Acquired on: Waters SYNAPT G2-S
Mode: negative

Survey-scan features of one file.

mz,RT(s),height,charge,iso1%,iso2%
184.097,259,7.6e2,-,-,-
315.180,259,4.5e2,-,-,-
399.163,259,4.1e2,-,-,-
473.104,259,3.6e2,-,-,-
456.127,259,3.1e2,-,-,-
903.283,260,2.7e3,1,38,-
361.147,260,2.4e3,-,-,-
268.154,260,1.4e3,-,-,-
359.168,260,9.2e2,-,-,-
171.102,260,7.0e2,-,-,-
237.085,260,4.2e2,-,-,-
593.051,260,4.2e2,-,-,-
744.236,260,4.0e2,-,-,-
925.261,260,3.5e2,-,-,-
505.131,261,4.0e3,1,25,6
254.138,261,1.6e3,-,-,-
483.149,261,1.0e3,-,-,-
515.140,261,8.6e2,-,-,-
485.107,261,8.2e2,-,-,-
345.153,261,5.7e2,-,-,-
291.089,261,5.4e2,-,-,-
289.127,261,4.3e2,-,-,-
521.103,261,3.8e2,-,-,-
521.158,261,3.3e2,-,-,-
219.065,261,2.7e2,-,-,-
433.110,262,1.3e3,1,32,-
387.164,262,9.8e2,-,-,-
153.092,262,5.5e2,-,-,-
259.107,262,5.3e2,-,-,-
443.142,262,3.0e2,-,-,-
227.127,262,2.8e2,-,-,-
526.031,262,2.7e2,-,-,-
230.082,262,2.6e2,-,-,-
243.080,263,1.3e3,-,-,-
277.165,263,4.6e2,-,-,-
259.029,263,3.9e2,-,-,-
277.128,264,2.1e3,1,8,-
284.149,264,9.3e2,-,-,-
292.116,264,6.8e2,-,-,-
193.035,264,5.4e2,-,-,-
309.062,264,4.8e2,-,-,-
441.172,264,4.6e2,-,-,-
169.087,264,4.2e2,-,-,-
207.012,264,3.6e2,-,-,-
292.081,264,2.4e2,-,-,-
380.032,264,2.4e2,-,-,-
385.148,266,1.4e3,-,-,-
199.097,266,1.2e3,-,-,-
155.108,266,7.6e2,-,-,-
186.113,266,5.9e2,-,-,-
280.118,266,3.1e2,-,-,-
393.155,266,2.9e2,-,-,-
321.154,267,3.9e3,1,13,-
327.107,267,1.2e3,-,-,-
522.196,267,1.1e3,1,25,-
269.138,267,1.1e3,-,-,-
271.153,267,1.0e3,-,-,-
353.031,267,8.6e2,1,20,-
485.162,267,7.9e2,-,-,-
245.138,267,7.2e2,-,-,-
231.159,267,6.4e2,-,-,-
489.062,267,5.8e2,-,-,-
223.097,267,5.2e2,-,-,-
130.966,267,5.1e2,-,-,-
465.192,267,4.0e2,-,-,-
327.085,267,2.5e2,-,-,-
173.118,267,2.4e2,-,-,-
313.162,267,2.4e2,-,-,-
265.143,268,2.0e3,1,14,-
306.137,268,6.5e2,-,-,-
223.060,268,5.8e2,-,-,-
529.131,268,5.4e2,1,38,-
449.102,268,4.3e2,-,-,-
263.128,268,3.7e2,-,-,-
325.162,268,3.6e2,-,-,-
633.288,268,3.5e2,2,91,-
256.155,268,3.3e2,-,-,-
579.112,268,2.7e2,-,-,-
435.219,269,3.5e3,1,21,-
349.000,269,3.1e3,1,26,12
254.102,269,2.0e3,-,-,-
656.290,269,1.2e3,2,56,-
174.956,269,1.1e3,-,-,-
373.183,269,8.8e2,1,21,-
261.111,269,6.3e2,-,-,-
556.107,269,5.0e2,1,37,-
285.169,269,4.7e2,-,-,-
254.857,269,3.7e2,-,-,-
283.153,269,3.0e2,-,-,-
289.001,269,2.6e2,-,-,-
203.128,270,3.8e3,1,8,-
230.139,270,1.8e3,-,-,-
461.201,270,1.6e3,1,21,-
185.118,270,1.6e3,-,-,-
283.118,270,1.2e3,-,-,-
194.045,270,8.7e2,-,-,-
271.116,270,4.7e2,-,-,-
449.140,270,3.2e2,-,-,-
106.066,270,3.2e2,-,-,-
425.141,270,3.1e2,-,-,-
